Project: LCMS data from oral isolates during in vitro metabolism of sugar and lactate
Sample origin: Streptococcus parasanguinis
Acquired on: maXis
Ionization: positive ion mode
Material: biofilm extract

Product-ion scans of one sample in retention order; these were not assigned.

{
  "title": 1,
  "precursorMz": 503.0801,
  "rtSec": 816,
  "msms": {"463.3494": 100,"461.3375": 35,"500.5179": 29,"464.3553": 23,"501.3418": 21,"172.1169": 18,"462.3364": 14,"465.3500": 13,"447.3116": 12,"465.2974": 10,"282.2811": 9,"501.5214": 9,"299.0078": 9,"235.1600": 9}
}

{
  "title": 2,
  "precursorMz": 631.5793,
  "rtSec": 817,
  "msms": {"631.5742": 100,"150.1290": 52,"629.5787": 25,"629.4522": 23,"560.4999": 22,"561.5079": 21,"628.5696": 19,"345.2188": 17,"284.2455": 16,"430.9301": 16,"341.1670": 16,"427.1879": 15,"362.9305": 15,"299.1902": 15}
}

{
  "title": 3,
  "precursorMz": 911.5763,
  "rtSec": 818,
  "msms": {"911.5670": 100,"749.5389": 20,"335.2307": 19,"909.6934": 19,"909.6547": 19,"314.2038": 18,"685.4083": 16,"495.3609": 16,"909.7397": 16,"494.5652": 15,"908.6999": 15,"631.3376": 15,"852.6559": 15,"501.3569": 14}
}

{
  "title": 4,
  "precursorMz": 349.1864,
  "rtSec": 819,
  "msms": {"349.1852": 100,"347.1763": 14,"335.1578": 6,"309.2074": 6,"235.1295": 5,"302.1407": 5,"347.1258": 5,"347.2927": 5,"346.9701": 5,"247.0659": 4,"317.1315": 4,"257.9057": 4,"347.3409": 4,"306.1042": 3}
}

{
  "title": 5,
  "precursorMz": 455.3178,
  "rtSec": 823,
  "msms": {"455.3121": 100,"453.3154": 11,"216.9265": 10,"238.1173": 10,"452.4232": 10,"453.6982": 10,"452.5393": 9,"136.1044": 9,"252.8773": 8,"235.0775": 8,"315.1603": 8,"452.4739": 8,"98.0950": 7,"136.0719": 7}
}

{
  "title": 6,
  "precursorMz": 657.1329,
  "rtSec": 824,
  "msms": {"603.5350": 100,"150.1268": 53,"339.2872": 43,"604.5395": 42,"655.5811": 25,"116.0524": 19,"156.1345": 18,"621.5381": 18,"591.4874": 17,"639.5505": 16,"640.5699": 16,"300.2823": 15,"217.1054": 14,"151.1321": 14}
}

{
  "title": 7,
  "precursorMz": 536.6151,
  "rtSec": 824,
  "msms": {"264.2674": 100,"536.6123": 80,"520.5078": 67,"521.5106": 38,"282.2786": 33,"265.2663": 20,"283.2865": 20,"150.1257": 18,"534.5042": 18,"252.2672": 17,"533.3931": 17,"256.2670": 16,"534.3994": 15,"503.4860": 13}
}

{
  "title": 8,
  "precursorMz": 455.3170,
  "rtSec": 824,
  "msms": {"455.3110": 100,"309.2177": 8,"256.0552": 7,"358.2555": 7,"135.0015": 7,"452.3579": 7,"254.2908": 7,"340.2117": 6,"415.3018": 6,"176.0624": 6,"340.8654": 6,"254.9894": 6,"453.3151": 6,"128.0656": 5}
}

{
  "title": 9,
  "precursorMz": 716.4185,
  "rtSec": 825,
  "msms": {"716.4135": 100,"150.1277": 25,"217.1083": 19,"226.9498": 17,"713.6054": 16,"577.5492": 14,"714.4532": 14,"714.6138": 13,"714.2382": 13,"713.6736": 11,"136.1124": 11,"209.0558": 11,"713.5416": 11,"123.1036": 11}
}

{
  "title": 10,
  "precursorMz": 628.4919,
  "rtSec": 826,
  "msms": {"560.5011": 100,"561.5027": 45,"150.1275": 31,"562.5007": 12,"626.5510": 12,"151.1308": 8,"354.9070": 7,"339.2103": 6,"359.2279": 6,"189.1300": 6,"628.4949": 6,"613.2380": 6,"152.1319": 6,"210.1910": 6}
}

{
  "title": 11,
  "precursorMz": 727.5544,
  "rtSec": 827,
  "msms": {"725.5659": 100,"589.5552": 96,"724.5596": 69,"150.1266": 62,"563.5413": 50,"543.4925": 48,"564.5665": 46,"725.0973": 46,"226.9486": 42,"725.6737": 34,"376.0974": 31,"120.9666": 30,"149.1276": 29,"526.9684": 29}
}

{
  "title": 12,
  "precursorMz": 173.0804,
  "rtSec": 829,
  "msms": {"173.0781": 100,"159.0903": 8,"145.0727": 5,"135.1102": 5}
}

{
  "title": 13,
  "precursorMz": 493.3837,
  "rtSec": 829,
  "msms": {"493.3803": 100,"282.2852": 14,"491.4308": 13,"455.3072": 11,"415.8131": 9,"270.3131": 8,"451.3461": 8,"248.8585": 7,"283.2800": 7,"450.3769": 6,"212.1093": 6,"491.3253": 6,"214.1044": 6,"287.1552": 6}
}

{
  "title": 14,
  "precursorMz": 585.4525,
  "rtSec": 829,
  "msms": {"585.4532": 100,"150.1284": 43,"583.4363": 41,"583.4915": 41,"583.3763": 22,"162.1320": 19,"582.6058": 18,"447.8951": 16,"541.5414": 16,"270.9794": 16,"544.4445": 16,"163.0430": 16,"167.0673": 16,"349.1346": 15}
}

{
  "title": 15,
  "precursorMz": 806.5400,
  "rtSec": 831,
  "msms": {"738.5460": 100,"739.5495": 71,"217.1021": 23,"150.1273": 18,"740.5592": 9,"116.0703": 8,"804.6391": 7,"320.0049": 7,"804.5294": 7,"261.1275": 7,"270.9768": 7,"536.3663": 7,"151.1341": 7,"184.0782": 7}
}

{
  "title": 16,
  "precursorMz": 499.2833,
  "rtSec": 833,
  "msms": {"499.2793": 100,"310.3075": 7,"461.3368": 3,"226.9518": 2,"459.3195": 2,"497.3823": 2,"457.3396": 2,"497.4778": 1,"497.3094": 1,"455.3172": 1,"496.5592": 1,"497.5092": 1,"491.6845": 1,"496.3394": 1}
}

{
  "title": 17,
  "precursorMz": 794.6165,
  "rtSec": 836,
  "msms": {"794.6119": 100,"150.1268": 72,"135.1032": 26,"226.9532": 23,"136.1113": 21,"751.5900": 21,"477.2601": 16,"792.6473": 15,"438.2824": 15,"181.9466": 14,"243.1771": 14,"617.5182": 14,"645.0634": 14,"158.9650": 13}
}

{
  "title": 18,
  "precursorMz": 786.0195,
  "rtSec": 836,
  "msms": {"150.1278": 100,"786.0170": 89,"782.5807": 55,"783.5878": 35,"783.5490": 34,"400.2836": 28,"152.1367": 27,"588.5508": 27,"783.8840": 27,"196.1178": 26,"146.9877": 25,"196.1401": 25,"423.9565": 25,"724.4879": 24}
}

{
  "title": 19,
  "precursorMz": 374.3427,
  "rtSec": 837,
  "msms": {"374.3385": 100,"292.9614": 8,"305.1614": 8,"309.1550": 7,"316.2002": 7,"295.2447": 7,"306.0520": 6,"133.1052": 5,"144.0367": 5,"173.0833": 4,"370.6526": 4,"336.9821": 4,"372.2790": 4}
}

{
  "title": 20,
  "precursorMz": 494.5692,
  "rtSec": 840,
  "msms": {"494.5648": 100,"150.1282": 8,"455.3264": 6,"492.4542": 6,"337.9288": 6,"453.3042": 5,"492.5551": 5,"226.9501": 5,"228.2081": 5,"428.9873": 4,"492.3036": 4,"492.3499": 4,"159.9700": 4,"271.9828": 4}
}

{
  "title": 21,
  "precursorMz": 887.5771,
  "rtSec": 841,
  "msms": {"887.5698": 100,"631.3263": 12,"603.3035": 11,"632.3221": 11,"659.3607": 8,"660.3580": 7,"725.5170": 7,"226.9536": 6,"273.1587": 5,"313.2797": 5,"338.1295": 5,"380.3817": 5,"324.9005": 5,"564.4762": 5}
}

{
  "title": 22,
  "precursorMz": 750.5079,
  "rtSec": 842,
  "msms": {"709.3800": 100,"711.3753": 68,"710.3793": 51,"150.1275": 51,"712.3840": 26,"747.5435": 22,"709.5256": 16,"164.0136": 15,"135.1031": 15,"748.5433": 15,"746.8305": 14,"618.5183": 12,"589.5588": 12,"748.5276": 11}
}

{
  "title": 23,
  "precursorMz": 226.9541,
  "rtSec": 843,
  "msms": {"158.9641": 100,"128.1083": 66,"111.1195": 52,"225.1435": 51,"98.9621": 50,"143.9623": 50,"181.9706": 49,"212.1313": 48,"186.2126": 47,"139.1557": 46,"225.2022": 46,"185.1063": 45,"90.9848": 44,"198.0875": 44}
}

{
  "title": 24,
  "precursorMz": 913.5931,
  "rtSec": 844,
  "msms": {"913.5859": 100,"685.3842": 15,"631.3290": 14,"751.5198": 11,"632.3224": 9,"686.3751": 9,"911.7435": 8,"226.9518": 6,"506.4359": 6,"911.6566": 5,"150.1427": 5,"653.5018": 5,"261.1340": 5,"169.0590": 4}
}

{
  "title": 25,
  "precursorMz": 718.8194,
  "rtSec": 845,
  "msms": {"150.1284": 100,"718.8162": 28,"151.1325": 20,"135.1041": 14,"356.1162": 13,"212.1056": 13,"430.9100": 13,"716.7823": 12,"166.1732": 10,"265.2667": 10,"716.7022": 10,"156.1469": 9,"577.5527": 9,"210.0971": 9}
}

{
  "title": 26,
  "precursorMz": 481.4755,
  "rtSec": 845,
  "msms": {"165.0910": 100,"481.4705": 60,"211.0961": 44,"137.0962": 18,"193.0833": 17,"247.2003": 15,"240.2319": 15,"172.1131": 14,"109.1000": 14,"212.2388": 14,"478.7396": 13,"202.9659": 13,"479.3555": 12,"479.4263": 12}
}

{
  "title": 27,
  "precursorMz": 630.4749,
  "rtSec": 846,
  "msms": {"630.4726": 100,"172.1172": 31,"628.4114": 25,"628.4795": 25,"628.5737": 24,"561.4349": 23,"627.4839": 22,"590.5332": 21,"565.2940": 20,"151.1287": 20,"327.2407": 18,"381.1087": 17,"467.2488": 16,"627.4347": 16}
}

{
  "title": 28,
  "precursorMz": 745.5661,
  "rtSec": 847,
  "msms": {"150.1279": 100,"745.5574": 94,"709.3749": 47,"135.1057": 29,"743.5013": 24,"627.4847": 19,"693.3652": 19,"435.7827": 18,"588.5067": 18,"623.3289": 18,"293.0977": 17,"158.9674": 17,"106.0642": 17,"239.9637": 17}
}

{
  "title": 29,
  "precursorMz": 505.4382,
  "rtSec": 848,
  "msms": {"505.4339": 100,"256.2639": 15,"503.4422": 12,"284.2938": 12,"256.3085": 11,"461.3423": 10,"310.3068": 8,"463.3473": 8,"464.3641": 8,"116.0618": 7,"303.9004": 7,"212.0359": 6,"111.1157": 5,"221.1502": 5}
}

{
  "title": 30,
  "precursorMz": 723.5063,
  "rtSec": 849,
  "msms": {"150.1274": 100,"588.5259": 67,"723.5096": 44,"589.5323": 25,"523.3304": 24,"719.8190": 20,"720.8229": 20,"721.6008": 19,"189.1410": 18,"164.1434": 17,"128.9545": 17,"158.9699": 16,"473.1086": 15,"203.0538": 15}
}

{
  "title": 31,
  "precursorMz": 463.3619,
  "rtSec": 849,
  "msms": {"463.3552": 100,"242.2844": 97,"421.3439": 73,"461.3371": 70,"461.4176": 61,"425.3716": 55,"447.3788": 55,"460.2627": 55,"173.1382": 51,"219.1040": 47,"135.0061": 46,"446.9790": 46,"337.2668": 44,"258.9165": 43}
}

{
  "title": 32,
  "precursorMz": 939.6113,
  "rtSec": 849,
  "msms": {"939.5998": 100,"659.3716": 19,"683.3555": 16,"777.5427": 16,"363.9433": 13,"917.4655": 13,"226.9549": 12,"578.9664": 12,"362.9417": 11,"588.5302": 11,"590.5404": 11,"685.3474": 11,"833.5929": 11,"150.1284": 10}
}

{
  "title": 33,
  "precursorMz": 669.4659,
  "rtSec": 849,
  "msms": {"150.1272": 100,"669.4650": 55,"666.4523": 35,"666.6375": 35,"667.5682": 29,"627.5422": 29,"629.4616": 28,"626.5305": 22,"666.9988": 21,"151.1328": 20,"225.1219": 19,"311.2860": 19,"448.1284": 17,"123.0903": 16}
}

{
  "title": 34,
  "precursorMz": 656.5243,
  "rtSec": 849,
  "msms": {"588.5292": 100,"150.1275": 76,"589.5306": 66,"151.1333": 21,"136.1137": 18,"613.4377": 18,"654.6727": 16,"654.5988": 15,"654.4768": 13,"389.3305": 12,"588.6654": 12,"173.0780": 12,"310.3141": 11,"654.5389": 11}
}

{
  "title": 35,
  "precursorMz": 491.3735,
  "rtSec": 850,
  "msms": {"491.3754": 100,"489.3105": 74,"489.4095": 71,"488.4058": 68,"174.1267": 55,"151.1344": 54,"325.3205": 53,"135.0037": 50,"190.1659": 48,"200.9521": 46,"352.9038": 46,"216.9201": 45,"176.9957": 45,"135.0846": 43}
}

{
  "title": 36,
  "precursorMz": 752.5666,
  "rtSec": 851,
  "msms": {"709.3795": 100,"710.3823": 59,"711.3804": 52,"150.1267": 32,"752.5646": 30,"712.3807": 25,"750.5907": 14,"151.1295": 12,"749.5754": 8,"750.3972": 8,"136.1120": 8,"713.3893": 7,"654.3194": 6,"750.5341": 6}
}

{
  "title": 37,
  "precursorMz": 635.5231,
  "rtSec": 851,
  "msms": {"150.1284": 100,"633.4736": 55,"635.5168": 53,"633.5645": 41,"633.5418": 36,"430.9119": 30,"633.5078": 27,"633.5801": 26,"226.9505": 24,"632.5973": 23,"593.4528": 22,"632.5473": 22,"430.3319": 19,"158.9626": 17}
}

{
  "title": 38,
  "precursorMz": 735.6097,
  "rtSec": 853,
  "msms": {"150.1270": 100,"735.6055": 50,"173.0771": 40,"184.0742": 28,"430.9190": 20,"733.5906": 18,"226.9507": 16,"135.0004": 12,"732.7368": 12,"339.1555": 12,"112.1208": 11,"731.6344": 11,"167.9895": 11,"714.5684": 11}
}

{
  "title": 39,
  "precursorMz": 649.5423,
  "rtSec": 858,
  "msms": {"649.5378": 100,"150.1278": 26,"647.6293": 18,"646.6267": 17,"647.5208": 14,"647.4530": 13,"610.3839": 11,"323.2573": 10,"359.2248": 9,"609.4980": 9,"611.5283": 9,"646.5749": 8,"417.2408": 8,"107.9686": 7}
}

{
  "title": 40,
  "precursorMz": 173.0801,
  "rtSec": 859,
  "msms": {"173.0796": 100,"159.0903": 18,"135.1042": 10,"144.0868": 10,"146.0909": 9,"148.1208": 9,"160.0970": 8,"147.0860": 8}
}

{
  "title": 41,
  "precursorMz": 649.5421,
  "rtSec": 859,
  "msms": {"649.5396": 100,"150.1254": 66,"647.5180": 40,"646.6302": 22,"611.5171": 19,"647.6309": 15,"647.4551": 14,"151.1279": 14,"323.2576": 12,"130.1643": 11,"152.1369": 10,"371.7301": 10,"610.9984": 10,"613.4729": 10}
}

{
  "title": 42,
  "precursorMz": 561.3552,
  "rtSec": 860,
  "msms": {"561.3489": 100,"558.5567": 74,"559.4304": 52,"150.1281": 51,"559.5558": 50,"310.3088": 40,"559.5001": 33,"558.4858": 30,"311.3164": 29,"372.2339": 19,"559.3823": 18,"328.1740": 17,"520.4718": 17,"373.2341": 17}
}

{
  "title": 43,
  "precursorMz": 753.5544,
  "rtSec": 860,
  "msms": {"150.1278": 100,"753.5514": 67,"751.5972": 35,"151.1283": 31,"751.5717": 28,"619.5277": 24,"750.4963": 24,"750.5991": 24,"751.5616": 18,"751.6521": 18,"712.3964": 16,"688.6188": 16,"670.8326": 16,"116.0555": 15}
}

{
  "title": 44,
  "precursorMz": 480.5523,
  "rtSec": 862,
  "msms": {"480.5488": 100,"199.1856": 50,"217.1872": 43,"156.1370": 24,"478.4367": 17,"268.3228": 13,"109.1007": 13,"214.9295": 13,"143.1177": 12,"150.1332": 12,"265.9613": 12,"265.1991": 11,"369.2518": 11,"477.4396": 11}
}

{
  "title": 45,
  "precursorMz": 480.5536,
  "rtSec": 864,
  "msms": {"480.5518": 100,"478.3701": 16,"116.0533": 10,"243.9415": 9,"217.1902": 8,"334.1603": 8,"438.3163": 7,"477.2912": 7,"413.3738": 7,"283.3203": 7,"441.1416": 7,"199.1837": 6,"415.3264": 6,"226.0816": 6}
}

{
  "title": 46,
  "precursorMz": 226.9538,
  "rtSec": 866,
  "msms": {"97.1001": 100,"158.9650": 74,"168.0797": 58,"142.1629": 53,"116.0617": 53,"184.2086": 48,"100.1118": 46,"185.2121": 45,"111.1157": 43,"90.9766": 42,"210.1160": 42,"196.1011": 35,"158.9345": 33,"158.9947": 31}
}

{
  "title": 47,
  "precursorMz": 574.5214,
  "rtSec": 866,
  "msms": {"574.5184": 100,"150.1277": 57,"572.5178": 18,"571.4915": 13,"129.9884": 11,"404.2353": 11,"278.1813": 11,"158.9606": 10,"212.1025": 10,"219.9915": 9,"137.1139": 9,"529.4337": 9,"305.0532": 8,"135.0014": 8}
}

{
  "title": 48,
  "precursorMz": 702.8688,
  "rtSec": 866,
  "msms": {"150.1273": 100,"430.9119": 61,"226.9534": 58,"700.6379": 34,"158.9658": 31,"656.5681": 25,"184.0704": 24,"699.6466": 24,"498.8945": 23,"574.5309": 23,"563.5356": 22,"173.0831": 21,"700.6714": 19,"362.9307": 18}
}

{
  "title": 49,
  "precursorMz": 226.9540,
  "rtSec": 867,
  "msms": {"158.9622": 100,"199.1227": 74,"209.1738": 64,"163.9641": 61,"136.1067": 60,"198.1297": 59,"158.1002": 54,"128.1422": 52,"153.1351": 51,"211.1125": 51,"166.0707": 51,"210.1199": 45,"114.1274": 44,"90.9792": 42}
}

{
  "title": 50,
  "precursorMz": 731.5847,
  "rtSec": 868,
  "msms": {"150.1278": 100,"589.5554": 31,"172.1132": 26,"151.1335": 25,"362.9379": 21,"226.9557": 19,"590.5593": 19,"729.6178": 18,"184.0726": 16,"467.3087": 15,"728.4785": 15,"189.0288": 15,"728.6855": 15,"592.5029": 14}
}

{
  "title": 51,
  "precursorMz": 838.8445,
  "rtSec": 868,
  "msms": {"150.1268": 100,"226.9513": 48,"566.8976": 26,"634.8784": 26,"136.1142": 26,"362.9348": 24,"835.6593": 24,"836.6788": 23,"835.7143": 20,"370.0051": 18,"430.9165": 16,"702.8746": 16,"109.1026": 15,"151.0880": 15}
}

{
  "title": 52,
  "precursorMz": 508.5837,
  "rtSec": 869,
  "msms": {"508.5825": 100,"282.2817": 17,"254.2463": 12,"283.2745": 8,"235.1479": 7,"506.4615": 7,"257.2938": 6,"226.2181": 5,"256.9096": 5,"244.9839": 5,"492.5550": 5,"135.0016": 5,"506.5597": 5,"150.1234": 5}
}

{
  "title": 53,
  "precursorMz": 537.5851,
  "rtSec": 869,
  "msms": {"537.5811": 100,"284.2931": 19,"492.5402": 12,"336.9314": 12,"493.5497": 12,"285.2948": 11,"497.3753": 10,"535.4854": 10,"535.1049": 9,"533.4856": 8,"282.2794": 8,"333.9494": 8,"534.4805": 8,"226.9479": 8}
}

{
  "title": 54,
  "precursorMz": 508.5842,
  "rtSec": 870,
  "msms": {"508.5806": 100,"282.2753": 24,"254.2495": 23,"272.2558": 17,"226.2173": 13,"255.2493": 9,"113.0182": 8,"215.1510": 8,"334.3675": 8,"188.0424": 7,"304.9665": 7,"273.2577": 7,"283.2629": 7,"300.2851": 7}
}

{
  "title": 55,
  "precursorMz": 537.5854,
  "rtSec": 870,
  "msms": {"537.5782": 100,"284.2890": 17,"534.4838": 15,"200.9523": 12,"226.9512": 12,"362.9201": 12,"534.4255": 10,"324.3344": 9,"166.9901": 9,"283.3067": 9,"265.9626": 8,"150.1246": 8,"496.2319": 8,"520.5649": 8}
}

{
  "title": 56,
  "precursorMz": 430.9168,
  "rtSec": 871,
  "msms": {"226.9537": 100,"158.9660": 53,"159.9705": 16,"148.1134": 15,"429.2505": 14,"216.9225": 13,"290.1872": 13,"296.0922": 13,"311.2851": 13,"265.9566": 13,"90.9771": 13,"150.1307": 12,"239.1800": 12,"428.3192": 12}
}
